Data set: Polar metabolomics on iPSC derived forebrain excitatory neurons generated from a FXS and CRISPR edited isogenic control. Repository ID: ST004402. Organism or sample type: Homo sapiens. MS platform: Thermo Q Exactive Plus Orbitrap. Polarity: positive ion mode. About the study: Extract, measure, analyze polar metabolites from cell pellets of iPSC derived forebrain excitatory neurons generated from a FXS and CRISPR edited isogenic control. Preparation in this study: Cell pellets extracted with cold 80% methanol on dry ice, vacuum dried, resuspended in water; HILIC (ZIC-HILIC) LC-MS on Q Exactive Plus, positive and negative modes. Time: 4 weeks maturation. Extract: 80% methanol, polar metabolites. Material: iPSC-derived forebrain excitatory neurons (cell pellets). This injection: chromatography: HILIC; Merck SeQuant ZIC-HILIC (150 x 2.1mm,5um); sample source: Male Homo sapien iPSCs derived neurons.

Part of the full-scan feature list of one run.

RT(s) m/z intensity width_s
74 204.030 3.9e4 57
74 149.060 3.5e4 20
74 136.112 3.2e4 28
74 200.201 2.3e4 12
77 171.138 4.4e4 47
77 107.049 2.7e4 17
79 178.035 3.7e4 44
79 120.066 3.1e4 23
79 160.087 3.0e4 26
79 192.175 2.4e4 10
80 212.103 8.3e4 25
80 144.077 3.9e4 25
80 170.081 3.0e4 9
80 162.091 2.5e4 12
80 192.124 2.2e4 10
82 146.118 1.3e5 79
82 162.103 8.6e4 109
82 197.103 3.8e4 31
82 83.086 3.7e4 57
82 189.123 3.6e4 25
82 181.133 3.3e4 12
82 326.280 2.6e4 10
82 373.086 2.6e4 7
83 164.082 1.1e5 111
83 203.184 4.0e4 12
83 188.129 3.9e4 35
83 191.085 3.7e4 48
83 177.139 3.2e4 51
83 238.180 2.6e4 7
85 252.025 4.2e4 71
86 168.076 8.4e4 54
86 184.073 5.0e4 16
86 225.123 3.9e4 55
86 209.201 3.8e4 44
86 114.111 3.4e4 28
86 124.059 2.5e4 29
87 142.061 2.9e4 13
89 240.170 2.9e4 15
90 168.113 7.7e4 111
90 212.103 7.5e4 22
90 213.123 5.3e4 80
90 232.169 3.0e4 10
92 143.118 8.5e4 99
92 180.129 4.8e4 76
92 213.127 4.2e4 20
92 337.296 3.4e4 34
92 146.060 3.4e4 23
92 168.946 3.2e4 25
92 332.185 2.9e4 25
92 179.081 2.7e4 22
92 175.090 2.7e4 22
92 214.984 2.7e4 19
92 278.248 2.6e4 22
92 164.101 2.5e4 12
93 111.092 3.9e5 28
93 178.086 3.6e4 38
93 208.119 3.4e4 9
93 193.122 3.2e4 20
93 128.144 3.1e4 20
93 158.986 3.1e4 19
93 134.097 2.8e4 7
95 83.061 4.9e5 38
95 163.075 4.4e4 15
95 550.628 3.9e4 57
95 193.002 2.9e4 15
95 133.064 2.7e4 10
95 186.112 2.7e4 23
95 272.185 2.5e4 19
95 663.453 2.5e4 7
96 206.154 1.9e5 44
96 210.079 3.1e4 15
96 162.066 3.1e4 19
98 214.108 4.7e4 95
98 179.118 4.4e4 31
98 222.149 4.2e4 36
98 194.092 3.8e4 16
98 230.139 3.6e4 25
98 274.910 3.4e4 20
98 142.948 2.4e4 9
98 135.055 2.4e4 13
98 184.133 2.4e4 10
99 225.131 9.7e4 65
99 368.425 3.8e4 36
101 211.180 6.2e4 41
101 178.116 4.2e4 47
101 335.158 3.4e4 17
101 89.060 3.3e4 9
101 207.157 3.1e4 17
101 188.107 3.1e4 23
101 190.134 2.9e4 22
101 238.118 2.9e4 15
102 118.082 7.5e4 19
102 102.055 4.0e4 38
102 73.085 3.8e4 19
102 161.071 3.7e4 13
102 181.133 3.6e4 12
102 150.027 3.2e4 29
102 171.076 2.8e4 12
103 157.989 3.1e4 19
103 106.065 2.8e4 9
105 101.060 3.7e4 61
106 182.190 7.6e4 22
106 194.129 3.9e4 31
106 83.086 3.8e4 13
108 100.112 4.0e5 17
108 155.154 1.6e5 103
108 212.103 8.3e4 17
109 339.289 1.8e5 10
109 222.116 1.7e5 16
109 214.099 7.9e4 9
109 212.085 7.4e4 26
109 212.106 7.3e4 6
109 213.094 4.7e4 50
111 888.570 3.2e5 7
111 577.519 1.9e5 9
111 836.544 1.8e5 7
111 866.589 1.8e5 9
111 862.557 1.5e5 7
111 886.556 1.3e5 6
111 864.573 1.2e5 7
111 860.542 8.7e4 7
111 361.273 7.9e4 9
111 199.217 7.7e4 20
112 788.545 4.7e5 9
112 625.519 3.9e5 9
112 487.297 3.8e5 10
112 629.550 3.8e5 9
112 736.543 3.5e5 7
112 762.528 3.2e5 9
112 887.563 3.0e5 9
112 902.574 2.2e5 7
112 810.528 2.0e5 7
112 655.566 1.3e5 6
112 599.504 1.3e5 7
112 475.297 1.3e5 6
112 653.550 1.2e5 6
112 885.548 9.2e4 7
112 721.507 9.1e4 6
112 786.527 9.1e4 7
112 605.550 8.7e4 6
114 778.574 4.6e5 11
114 430.380 3.9e5 9
114 531.441 3.8e5 7
114 740.522 3.3e5 11
114 429.372 3.1e5 9
114 780.588 3.0e5 11
114 493.389 2.9e5 7
114 73.828 2.7e5 6
114 549.451 2.7e5 9
114 716.522 2.5e5 13
114 566.550 2.5e5 7
114 742.537 2.3e5 16
114 75.609 1.9e5 7
114 776.558 1.6e5 9
114 818.568 1.4e5 6
114 73.716 1.3e5 7
114 607.391 1.3e5 6
114 822.600 1.3e5 6
114 864.645 1.2e5 10
114 647.459 1.2e5 6
114 748.528 1.2e5 6
114 85.394 1.0e5 6
114 75.720 9.5e4 6
114 350.207 7.4e4 9
115 718.538 5.0e5 16
115 654.332 4.7e5 10
115 269.226 3.0e5 16
115 794.605 2.5e5 16
115 766.574 2.5e5 13
115 537.535 2.4e5 13
115 84.396 2.4e5 6
115 90.066 2.2e5 16
115 431.384 2.0e5 9
115 862.631 1.7e5 9
115 858.600 1.6e5 9
115 702.542 1.5e5 10
115 792.589 1.4e5 6
115 563.467 1.3e5 9
115 796.620 1.2e5 6
115 447.347 1.2e5 6
115 820.583 8.8e4 7
116 369.351 4.6e5 30
116 832.584 4.1e5 10
116 87.400 3.3e5 14
116 466.175 3.3e5 10
116 744.589 2.9e5 14
116 728.558 2.7e5 14
116 637.305 2.5e5 9
116 449.149 2.4e5 9
116 431.178 2.3e5 13
116 89.842 2.1e5 11
116 125.000 1.8e5 26
116 87.176 1.6e5 11
116 87.511 1.6e5 11
116 718.573 1.5e5 11
116 419.316 1.5e5 6
116 87.063 1.4e5 9
116 565.566 1.3e5 7
116 830.567 1.3e5 7
116 84.284 1.3e5 13
116 682.363 1.1e5 9
116 90.178 1.0e5 6
116 89.954 9.8e4 6
116 84.061 9.0e4 6
116 84.732 8.5e4 6
116 357.214 8.3e4 6
116 87.287 8.0e4 6
118 84.620 5.0e5 13
118 728.522 4.8e5 14
118 772.585 4.8e5 16
118 746.605 4.3e5 20
118 774.598 3.5e5 16
118 742.574 3.2e5 13
118 81.506 2.9e5 10
118 244.191 2.5e5 11
118 720.552 2.2e5 14
118 860.615 2.1e5 10
118 256.850 1.9e5 10
118 81.170 1.7e5 13
118 740.558 1.3e5 11
118 78.504 1.3e5 11
118 804.554 1.1e5 6
119 532.384 4.8e5 10
119 430.243 3.2e5 11
119 293.191 2.8e5 9
119 354.336 2.6e5 9
119 452.249 2.5e5 11
119 737.578 2.0e5 26
119 719.541 2.0e5 27
119 768.588 1.9e5 11
119 384.772 1.8e5 9
119 81.393 1.8e5 16
119 352.306 1.7e5 10
119 576.410 1.7e5 9
119 208.170 1.5e5 9
119 399.250 1.5e5 9
119 440.358 1.3e5 9
121 383.279 5.0e5 9
121 352.321 4.3e5 10
121 81.618 4.2e5 17
121 227.128 3.6e5 16
121 284.295 3.3e5 11
121 209.154 2.7e5 13
121 84.507 2.7e5 13
121 295.227 2.6e5 13
121 359.164 2.5e5 11
121 421.317 2.5e5 9
121 335.279 2.3e5 9
121 491.189 2.2e5 11
121 357.169 2.0e5 9
121 346.222 2.0e5 10
121 416.228 1.9e5 10
121 449.348 1.8e5 10
121 396.331 1.7e5 9
121 81.730 1.7e5 16
121 313.238 1.7e5 16
121 255.195 1.7e5 6
121 386.196 1.6e5 9
121 474.249 1.3e5 9
121 308.279 1.3e5 9
121 371.198 1.2e5 7
121 446.275 1.2e5 7
121 299.258 9.6e4 9
122 295.190 4.3e5 10
122 147.065 3.5e5 14
122 291.253 3.5e5 10
122 256.263 3.3e5 13
122 362.217 3.2e5 10
122 460.269 3.1e5 16
122 413.176 2.8e5 9
122 297.242 2.5e5 13
122 336.326 2.4e5 13
122 132.081 2.4e5 17
122 358.222 2.1e5 10
122 271.154 1.9e5 20
122 237.185 1.9e5 10
122 279.232 1.9e5 7
122 430.203 1.7e5 7
122 355.154 1.7e5 11
122 795.609 1.5e5 14
122 191.143 1.4e5 10
122 339.253 1.4e5 6
122 450.270 1.3e5 7
122 281.211 1.1e5 9
122 293.211 9.9e4 10
124 334.186 5.0e5 10
124 113.060 4.6e5 13
124 109.101 4.3e5 24
124 400.232 4.1e5 10
124 311.185 4.1e5 10
124 249.112 3.7e5 14
124 392.228 3.4e5 10
124 119.086 3.4e5 14
124 137.096 3.2e5 23
124 125.096 2.9e5 16
124 141.091 2.6e5 23
124 129.055 2.5e5 9
124 139.112 2.4e5 26
124 360.237 2.3e5 11
124 253.180 2.3e5 16
124 325.201 2.2e5 10
124 93.070 2.0e5 14
124 83.050 1.9e5 23
124 133.101 1.9e5 26
124 364.233 1.8e5 9
124 81.070 1.8e5 11
124 95.050 1.7e5 10
124 103.055 1.7e5 7
124 269.174 1.6e5 18
124 341.153 1.6e5 7
124 410.238 1.4e5 9
124 157.086 1.3e5 10
125 99.044 4.6e5 14
125 123.117 4.6e5 16
125 318.191 4.6e5 11
125 402.248 4.5e5 10
125 548.540 4.2e5 29
125 385.164 4.0e5 14
125 336.201 3.7e5 20
125 209.060 3.6e5 10
125 101.060 3.2e5 21
125 309.148 2.6e5 9
125 221.117 2.5e5 17
125 332.206 2.5e5 14
125 137.059 2.3e5 11
125 111.044 2.2e5 16
125 155.107 2.2e5 24
125 425.135 2.1e5 6
125 380.227 2.0e5 9
125 485.358 1.8e5 10
125 149.096 1.7e5 14
125 135.080 1.7e5 26
125 127.075 1.7e5 11
125 764.604 1.6e5 27
125 518.493 1.4e5 14
125 125.060 1.3e5 27
125 385.346 1.2e5 10
125 211.169 1.2e5 24
125 307.133 1.2e5 9
126 732.608 4.4e5 17
126 701.559 4.3e5 14
126 195.138 4.1e5 20
126 689.558 4.1e5 11
126 327.159 3.8e5 11
126 856.316 3.5e5 6
126 107.086 2.8e5 11
126 119.035 2.8e5 10
126 675.543 2.7e5 13
126 729.590 2.6e5 17
126 556.339 2.5e5 11
126 153.091 2.5e5 23
126 109.065 2.4e5 21
126 221.153 2.2e5 16
126 269.211 2.1e5 10
126 448.233 2.0e5 18
126 302.196 2.0e5 16
126 78.175 1.9e5 11
126 267.159 1.8e5 17
126 135.117 1.8e5 18
126 253.143 1.8e5 21
126 147.117 1.6e5 11
126 288.180 1.6e5 9
126 147.080 1.5e5 21
126 197.154 1.3e5 18
126 161.132 1.2e5 13
126 394.243 1.2e5 9
126 151.148 1.1e5 16
128 165.091 5.0e5 18
128 419.169 4.8e5 7
128 420.202 4.3e5 14
128 121.101 4.1e5 26
128 117.055 3.8e5 7
128 140.011 3.3e5 11
128 99.081 3.2e5 16
128 211.133 3.0e5 16
128 177.091 2.9e5 17
128 167.107 2.9e5 17
128 193.122 2.5e5 20
128 344.185 2.5e5 7
128 151.112 2.2e5 14
128 181.122 1.9e5 24
128 268.176 1.9e5 8
128 244.154 1.8e5 7
128 717.589 1.8e5 18
128 285.169 1.7e5 10
128 193.159 1.7e5 23
129 272.186 4.7e5 10
129 274.165 4.6e5 11
129 320.207 4.2e5 14
129 71.051 3.8e5 8
129 71.048 3.6e5 10
129 504.308 3.0e5 14
129 548.335 2.7e5 10
129 283.154 2.6e5 14
129 506.493 2.1e5 18
129 251.200 2.1e5 20
129 237.148 2.0e5 16
129 209.117 1.9e5 17
129 298.222 1.9e5 14
129 149.132 1.9e5 17
